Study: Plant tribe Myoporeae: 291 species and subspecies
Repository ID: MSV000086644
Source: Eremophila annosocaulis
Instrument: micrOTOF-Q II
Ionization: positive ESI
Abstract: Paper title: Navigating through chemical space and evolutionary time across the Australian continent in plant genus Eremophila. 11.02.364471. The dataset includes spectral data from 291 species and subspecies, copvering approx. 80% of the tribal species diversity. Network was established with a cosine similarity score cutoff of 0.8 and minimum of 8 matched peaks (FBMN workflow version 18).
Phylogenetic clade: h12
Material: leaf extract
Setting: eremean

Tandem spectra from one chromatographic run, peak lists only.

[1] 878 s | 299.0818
- dominant (> 50 %): 105.067, 119.086, 159.115, 284.068
- major (20–50 %): 81.070, 91.052, 107.086, 121.101, 131.083, 145.103, 155.111, 157.098, 160.119, 175.108, 256.075
- minor (5–20 %): 93.073, 123.114, 133.106, 171.115, 185.128, 197.132, 255.212

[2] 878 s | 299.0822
- dominant (> 50 %): 119.085, 284.067
- major (20–50 %): 93.074, 105.070, 107.083, 120.088, 131.086, 143.086, 145.104, 155.081, 157.098, 159.111, 256.069, 257.076
- minor (5–20 %): 79.053, 95.089, 109.102, 133.099, 144.102, 163.192, 239.204, 285.074

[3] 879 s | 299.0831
- dominant (> 50 %): 119.085, 284.070
- major (20–50 %): 81.067, 105.070, 107.084, 131.088, 145.102, 157.097, 159.119, 256.073, 257.077
- minor (5–20 %): 93.067, 135.047, 135.084, 161.132, 169.098, 173.132, 185.126, 197.131, 198.169, 255.208, 285.070

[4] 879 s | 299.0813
- dominant (> 50 %): 105.070, 119.082, 159.115, 256.073, 284.066
- major (20–50 %): 67.051, 95.084, 107.086, 135.089, 143.083, 145.100, 157.104, 167.035, 197.170, 285.066
- minor (5–20 %): 91.060, 93.069, 169.100, 190.111, 199.129, 225.137, 255.221

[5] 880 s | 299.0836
- dominant (> 50 %): 119.082, 284.070
- major (20–50 %): 79.054, 81.068, 93.067, 95.084, 105.070, 120.097, 157.101, 159.113, 199.145, 256.077, 257.085, 285.083
- minor (5–20 %): 91.054, 107.084, 123.123, 143.090, 145.101, 171.109, 183.112

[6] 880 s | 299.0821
- dominant (> 50 %): 119.087, 284.065
- major (20–50 %): 93.068, 105.070, 107.084, 131.085, 133.099, 143.083, 145.101, 159.114, 231.155, 256.072
- minor (5–20 %): 81.075, 95.086, 121.099, 135.121, 155.112, 157.103, 158.128, 196.015, 286.112

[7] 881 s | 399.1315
- dominant (> 50 %): 227.071, 255.067
- major (20–50 %): 127.077, 153.019, 199.075, 273.077
- minor (5–20 %): 85.062, 128.083, 149.021, 172.126, 200.099, 256.067, 274.089
- trace (≤ 5 %): 145.097

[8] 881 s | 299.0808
- dominant (> 50 %): 81.069, 105.068, 119.085, 256.070, 284.069
- major (20–50 %): 79.056, 91.052, 93.075, 107.083, 131.088, 143.089, 145.101, 157.102, 159.124, 171.084, 197.130, 285.069

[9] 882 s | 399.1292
- dominant (> 50 %): 227.069, 273.074
- major (20–50 %): 127.076, 153.021, 228.072, 255.065
- minor (5–20 %): 81.067, 85.062, 149.022, 199.073, 200.079, 209.060, 256.066, 274.072, 299.045, 307.165
- trace (≤ 5 %): 255.194

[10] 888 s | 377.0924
- dominant (> 50 %): 105.034
- minor (5–20 %): 77.036, 106.036, 227.073
- trace (≤ 5 %): 105.082, 121.029, 135.115, 277.218

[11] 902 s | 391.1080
- dominant (> 50 %): 91.054
- major (20–50 %): 153.018, 227.073, 255.069, 376.256
- minor (5–20 %): 92.055, 149.019, 199.074, 228.070, 273.074

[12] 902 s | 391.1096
- dominant (> 50 %): 91.054
- major (20–50 %): 153.016, 227.070, 273.075
- minor (5–20 %): 149.024, 199.080, 228.072, 255.067, 256.070, 376.257
- trace (≤ 5 %): 65.038, 135.088, 154.023, 155.012, 229.076

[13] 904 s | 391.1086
- dominant (> 50 %): 91.054
- major (20–50 %): 153.019, 227.070, 255.065, 273.075
- minor (5–20 %): 92.057, 149.023, 199.075, 228.074
- trace (≤ 5 %): 154.021, 200.076, 256.068, 274.079, 376.266

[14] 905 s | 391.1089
- dominant (> 50 %): 91.054
- major (20–50 %): 153.018, 227.070, 255.064, 273.076
- minor (5–20 %): 92.057, 149.025, 199.075, 228.073
- trace (≤ 5 %): 65.037, 154.022, 256.072, 274.080, 376.261

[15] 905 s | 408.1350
- dominant (> 50 %): 91.053
- major (20–50 %): 153.021, 227.069, 273.076
- minor (5–20 %): 92.055, 121.092, 137.060, 149.022, 151.040, 199.068, 205.158, 255.063, 256.071, 269.088, 270.078, 274.079, 389.156

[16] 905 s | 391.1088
- dominant (> 50 %): 91.054
- major (20–50 %): 153.019, 227.071, 273.075
- minor (5–20 %): 92.057, 149.023, 199.076, 228.075, 255.065
- trace (≤ 5 %): 154.020, 200.079, 256.066, 274.078

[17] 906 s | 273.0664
- dominant (> 50 %): 199.075
- major (20–50 %): 149.023, 153.017
- minor (5–20 %): 91.055, 153.066, 165.068, 200.081, 227.074, 255.059, 271.053
- trace (≤ 5 %): 97.074, 154.026, 158.069, 159.117, 171.076, 201.079, 209.056, 255.109

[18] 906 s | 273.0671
- dominant (> 50 %): 199.074
- major (20–50 %): 149.021, 153.016, 227.066
- minor (5–20 %): 91.055, 103.056, 150.027, 200.081, 226.055, 255.060
- trace (≤ 5 %): 68.995, 121.030, 151.037, 152.062, 153.069, 154.067, 181.076, 201.083, 228.069

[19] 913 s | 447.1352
- dominant (> 50 %): 227.070, 255.062, 273.074
- major (20–50 %): 105.069, 153.016, 175.075, 228.075
- minor (5–20 %): 106.070, 133.065, 134.073, 149.024, 173.117, 176.075, 199.075, 256.072, 257.070, 274.078

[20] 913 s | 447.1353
- dominant (> 50 %): 227.068, 273.074
- major (20–50 %): 153.018, 175.075, 199.074, 255.065
- minor (5–20 %): 91.054, 105.070, 106.080, 133.066, 149.029, 228.071, 229.070, 256.069, 274.075
- trace (≤ 5 %): 147.083, 161.147, 176.076, 257.082, 275.098

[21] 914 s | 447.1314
- dominant (> 50 %): 227.070, 255.064, 273.075
- major (20–50 %): 105.070, 153.018, 175.073, 199.076, 228.070
- minor (5–20 %): 106.074, 133.063, 149.021, 256.068, 274.077
- trace (≤ 5 %): 149.084, 154.075, 155.061, 176.075, 200.083, 229.086, 255.257, 274.173

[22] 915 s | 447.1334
- dominant (> 50 %): 153.018, 175.076, 227.070, 255.069, 273.073
- major (20–50 %): 105.070, 199.082
- minor (5–20 %): 91.052, 133.068, 133.103, 149.023, 154.020, 176.076, 228.071, 243.120, 256.089, 274.081
- trace (≤ 5 %): 106.076, 134.065, 171.035, 227.189

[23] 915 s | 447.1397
- dominant (> 50 %): 227.070, 255.064, 273.077
- major (20–50 %): 105.070, 153.018, 175.072
- minor (5–20 %): 91.052, 133.065, 149.027, 155.115, 179.100, 199.071, 228.074, 256.066, 274.080
- trace (≤ 5 %): 135.119, 176.083, 178.999, 200.123, 360.131

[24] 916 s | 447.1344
- dominant (> 50 %): 227.070, 255.065, 273.073
- major (20–50 %): 105.068, 153.019, 175.075, 228.075
- minor (5–20 %): 91.053, 133.066, 133.091, 149.021, 199.072, 256.087, 273.172, 274.077
- trace (≤ 5 %): 106.085, 121.105, 154.042, 155.074, 200.076, 241.252, 299.059

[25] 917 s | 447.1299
- dominant (> 50 %): 227.071
- major (20–50 %): 153.020, 175.075, 199.076, 255.067, 273.078
- minor (5–20 %): 91.054, 105.073, 133.066, 149.023, 154.020, 161.097, 228.083, 256.072, 273.160, 274.079
- trace (≤ 5 %): 128.056

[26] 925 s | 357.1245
- dominant (> 50 %): 85.064, 227.069
- major (20–50 %): 153.015, 199.076, 255.068, 273.074
- minor (5–20 %): 85.098, 86.070, 149.031, 154.019, 228.074, 274.082
- trace (≤ 5 %): 91.068

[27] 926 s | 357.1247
- dominant (> 50 %): 85.065, 153.017, 227.070, 255.064, 273.074
- major (20–50 %): 149.024, 199.077, 228.074
- minor (5–20 %): 57.068, 86.066, 200.078, 256.065, 274.089
- trace (≤ 5 %): 87.081, 154.022, 195.023, 200.180

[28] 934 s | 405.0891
- dominant (> 50 %): 105.033
- major (20–50 %): 405.095
- minor (5–20 %): 77.036, 105.145, 106.038, 131.047
- trace (≤ 5 %): 270.130

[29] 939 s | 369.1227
- dominant (> 50 %): 69.070, 153.020, 227.070, 273.076
- major (20–50 %): 97.066, 199.075, 255.063
- minor (5–20 %): 149.022, 200.077, 228.072, 256.079, 274.076
- trace (≤ 5 %): 70.070, 91.056, 150.027, 153.069, 154.020, 191.148, 209.048

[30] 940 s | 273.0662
- dominant (> 50 %): 153.017, 199.075
- major (20–50 %): 149.024
- minor (5–20 %): 69.074, 81.071, 93.091, 95.043, 95.084, 105.032, 105.069, 107.081, 119.085, 121.100, 131.047, 139.111, 145.108, 153.064, 155.030, 159.114, 200.077, 227.072, 271.057

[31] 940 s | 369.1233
- dominant (> 50 %): 69.069, 227.070
- major (20–50 %): 153.019, 199.076, 228.072, 255.067, 273.076
- minor (5–20 %): 97.064, 149.026, 200.083, 256.073, 274.079
- trace (≤ 5 %): 70.072, 150.027, 154.024, 229.076

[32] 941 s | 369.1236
- dominant (> 50 %): 69.069, 153.018, 227.069
- major (20–50 %): 199.075, 255.064, 273.076
- minor (5–20 %): 97.064, 149.023, 228.073, 256.071, 274.080
- trace (≤ 5 %): 70.074, 154.021, 167.031, 200.079

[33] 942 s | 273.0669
- dominant (> 50 %): 153.017, 199.075
- major (20–50 %): 81.069, 95.083, 107.085, 109.103, 149.028
- minor (5–20 %): 69.067, 91.054, 93.069, 103.050, 105.071, 119.085, 121.102, 123.116, 131.083, 145.102, 154.023, 163.149, 200.079, 227.072, 228.072

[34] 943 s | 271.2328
- dominant (> 50 %): 81.069, 95.087, 105.069, 109.102, 153.016, 199.075
- major (20–50 %): 93.070, 107.085, 119.087, 121.102, 123.119, 133.101, 135.117, 145.099, 149.024, 149.134, 159.117, 161.131, 173.132, 175.148
- minor (5–20 %): 91.056, 131.081

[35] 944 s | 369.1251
- dominant (> 50 %): 69.070, 153.017, 227.070
- major (20–50 %): 199.075, 228.075, 255.066, 273.075
- minor (5–20 %): 97.066, 149.023, 256.066, 274.083
- trace (≤ 5 %): 70.074, 81.068, 91.055, 154.023, 200.084, 209.055, 229.070

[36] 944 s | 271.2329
- dominant (> 50 %): 81.070, 95.087, 107.085, 109.101, 121.102
- major (20–50 %): 79.054, 91.052, 93.071, 105.070, 119.085, 131.085, 133.101, 135.116, 145.100, 147.115, 149.132, 153.018, 161.131, 175.148, 199.077, 201.162, 215.180

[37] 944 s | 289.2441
- dominant (> 50 %): 81.070, 95.086, 109.102, 163.147
- major (20–50 %): 69.069, 79.052, 93.070, 105.069, 107.085, 119.084, 121.103, 135.119, 145.099, 149.133, 159.113, 161.133, 201.166, 215.178, 271.241
- minor (5–20 %): 133.104, 187.145, 189.162

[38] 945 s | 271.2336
- dominant (> 50 %): 81.069, 95.085, 109.101
- major (20–50 %): 67.054, 93.071, 105.070, 107.087, 119.085, 121.100, 123.119, 133.101, 135.115, 145.100, 147.116, 149.131, 159.117, 161.137, 175.149, 187.147, 199.077, 201.162, 215.179

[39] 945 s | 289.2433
- dominant (> 50 %): 69.069, 81.069, 95.087, 105.070, 107.085, 109.100, 121.101, 163.150
- major (20–50 %): 93.071, 119.085, 123.117, 131.086, 133.102, 135.116, 145.103, 147.117, 149.133, 159.115, 161.133, 173.133, 175.147, 271.241

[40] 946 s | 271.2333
- dominant (> 50 %): 81.070, 95.086, 107.085, 109.102
- major (20–50 %): 69.069, 93.070, 105.070, 119.085, 121.102, 123.115, 133.101, 135.116, 145.101, 147.115, 149.132, 159.116, 161.135, 163.151, 175.147, 189.162, 199.076, 201.164

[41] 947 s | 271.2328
- dominant (> 50 %): 95.086, 109.102
- major (20–50 %): 67.054, 69.070, 81.070, 91.055, 93.069, 105.071, 107.086, 119.088, 121.101, 123.117, 133.100, 135.118, 145.102, 147.117, 149.134, 159.116, 161.134, 215.186
- minor (5–20 %): 131.085, 175.148

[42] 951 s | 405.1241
- dominant (> 50 %): 105.070
- minor (5–20 %): 91.056, 106.074, 133.063, 153.015, 227.075, 255.061, 273.071
- trace (≤ 5 %): 103.049, 149.023, 165.037, 199.078, 228.073, 233.081, 269.108, 335.140

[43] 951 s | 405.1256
- dominant (> 50 %): 105.069
- major (20–50 %): 227.067
- minor (5–20 %): 91.055, 106.074, 153.016, 228.074, 255.066, 273.077
- trace (≤ 5 %): 103.051, 133.063, 199.074, 274.084, 337.150

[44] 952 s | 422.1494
- dominant (> 50 %): 105.069
- major (20–50 %): 271.062, 273.077
- minor (5–20 %): 91.052, 97.069, 106.094, 109.103, 133.067, 153.014, 227.070, 227.142, 228.098, 255.068, 267.078, 274.086, 283.052, 283.096
- trace (≤ 5 %): 253.198, 275.082

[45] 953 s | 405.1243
- dominant (> 50 %): 105.070
- major (20–50 %): 227.070
- minor (5–20 %): 91.054, 106.073, 153.017, 199.077, 255.066, 273.075
- trace (≤ 5 %): 79.053, 133.063, 149.024, 228.073, 256.066, 274.080

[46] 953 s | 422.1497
- dominant (> 50 %): 105.070
- major (20–50 %): 91.055, 227.073, 273.075
- minor (5–20 %): 106.080, 153.022, 199.084, 223.066, 228.080, 255.064, 271.061, 272.060, 274.085, 283.058
- trace (≤ 5 %): 107.084, 133.060, 161.121

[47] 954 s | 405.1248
- dominant (> 50 %): 105.070
- major (20–50 %): 227.069
- minor (5–20 %): 91.055, 106.073, 153.018, 199.076, 255.066, 273.075
- trace (≤ 5 %): 133.066, 149.023, 228.075, 256.071, 274.076

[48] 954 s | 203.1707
- dominant (> 50 %): 105.070, 119.086, 147.119
- major (20–50 %): 67.056, 79.053, 81.068, 91.054, 93.070, 95.086, 107.084, 109.099, 133.100
- minor (5–20 %): 69.072, 92.054, 106.074, 120.091, 121.101, 122.105, 131.090, 145.098, 161.132, 175.148

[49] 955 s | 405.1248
- dominant (> 50 %): 105.070
- major (20–50 %): 227.069
- minor (5–20 %): 91.054, 106.074, 153.019, 199.075, 255.065, 273.074
- trace (≤ 5 %): 133.064, 149.023, 228.071, 274.078

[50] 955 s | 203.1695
- dominant (> 50 %): 105.069, 147.117
- major (20–50 %): 67.054, 81.069, 91.054, 93.070, 95.084, 109.103, 119.086, 133.100, 145.100
- minor (5–20 %): 69.069, 77.038, 79.053, 106.074, 107.085, 117.069, 120.087, 121.098, 148.118, 159.117, 161.132

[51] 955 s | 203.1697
- dominant (> 50 %): 105.070, 119.085, 147.117
- major (20–50 %): 67.054, 81.070, 91.055, 93.069, 95.085, 107.085, 133.101, 161.133
- minor (5–20 %): 69.070, 79.053, 106.072, 109.101, 117.068, 120.089, 121.103, 131.086, 134.103, 145.104, 148.120

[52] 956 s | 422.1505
- dominant (> 50 %): 105.070
- major (20–50 %): 273.080
- minor (5–20 %): 106.077, 133.063, 133.104, 153.022, 227.071, 255.063, 274.083
- trace (≤ 5 %): 91.053, 134.063, 149.017, 149.143, 228.112, 257.084, 283.066

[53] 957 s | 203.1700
- dominant (> 50 %): 105.070, 147.117
- major (20–50 %): 81.070, 91.054, 95.086, 119.085, 133.101
- minor (5–20 %): 67.053, 69.070, 79.054, 93.070, 106.073, 107.086, 109.100, 117.071, 120.087, 121.100, 131.086, 145.103, 148.122, 159.116, 161.132

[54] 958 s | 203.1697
- dominant (> 50 %): 105.069, 147.117
- major (20–50 %): 81.069, 91.054, 95.085, 119.085, 133.102
- minor (5–20 %): 67.053, 69.069, 79.054, 93.070, 106.073, 107.086, 109.100, 117.070, 121.102, 131.084, 145.101, 148.121, 159.117, 161.133
- trace (≤ 5 %): 77.038

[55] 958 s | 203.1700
- dominant (> 50 %): 105.070, 119.085, 147.117
- major (20–50 %): 81.070, 91.055, 93.070, 95.086, 133.101
- minor (5–20 %): 67.054, 69.070, 79.054, 106.073, 107.086, 109.101, 117.070, 121.100, 131.085, 145.101, 148.121, 161.132
- trace (≤ 5 %): 160.126, 175.146

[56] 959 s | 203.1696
- dominant (> 50 %): 105.070, 147.117
- major (20–50 %): 81.070, 91.054, 95.086, 119.086, 133.101
- minor (5–20 %): 67.054, 69.070, 79.053, 93.070, 106.073, 107.084, 109.101, 117.070, 120.089, 121.102, 131.086, 145.101, 148.119, 159.116, 161.130

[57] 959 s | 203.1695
- dominant (> 50 %): 105.069, 147.116
- major (20–50 %): 81.069, 91.054, 93.070, 95.086, 119.085, 133.101
- minor (5–20 %): 67.054, 69.071, 79.054, 106.074, 107.085, 109.101, 117.070, 120.088, 121.100, 131.087, 145.101, 148.123, 161.130
- trace (≤ 5 %): 134.104

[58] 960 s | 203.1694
- dominant (> 50 %): 105.070, 147.116
- major (20–50 %): 67.054, 81.071, 91.054, 95.085, 109.101, 119.086, 133.101
- minor (5–20 %): 69.070, 77.038, 79.054, 93.070, 106.073, 107.085, 117.069, 121.100, 131.083, 134.104, 145.100, 148.123, 161.132

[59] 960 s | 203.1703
- dominant (> 50 %): 105.070, 119.085, 147.116
- major (20–50 %): 81.069, 91.054, 95.085, 133.101
- minor (5–20 %): 67.054, 69.069, 77.038, 79.054, 93.070, 106.074, 107.086, 109.100, 117.068, 121.100, 123.115, 131.088, 145.099, 148.121, 161.131

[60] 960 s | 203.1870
- dominant (> 50 %): 105.069
- major (20–50 %): 81.069, 91.053, 93.069, 95.085, 119.085, 133.102, 147.116
- minor (5–20 %): 67.053, 69.070, 79.054, 106.072, 107.085, 109.101, 117.069, 121.101, 131.085, 134.103, 145.103, 148.119, 161.132, 175.148

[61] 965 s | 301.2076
- dominant (> 50 %): 93.070
- major (20–50 %): 81.070, 91.054, 95.086, 105.071, 107.087, 119.085, 131.086, 133.102, 137.096, 159.114
- minor (5–20 %): 79.053, 95.047, 97.065, 121.102, 123.082, 125.108, 147.114, 149.100, 150.105, 157.098, 161.130

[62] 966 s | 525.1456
- dominant (> 50 %): 269.082
- minor (5–20 %): 165.021, 241.048, 242.051, 270.076
- trace (≤ 5 %): 127.108, 170.801

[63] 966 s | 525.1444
- dominant (> 50 %): 269.082
- major (20–50 %): 270.082
- minor (5–20 %): 165.016, 241.047
- trace (≤ 5 %): 166.017, 175.110, 257.082, 271.109
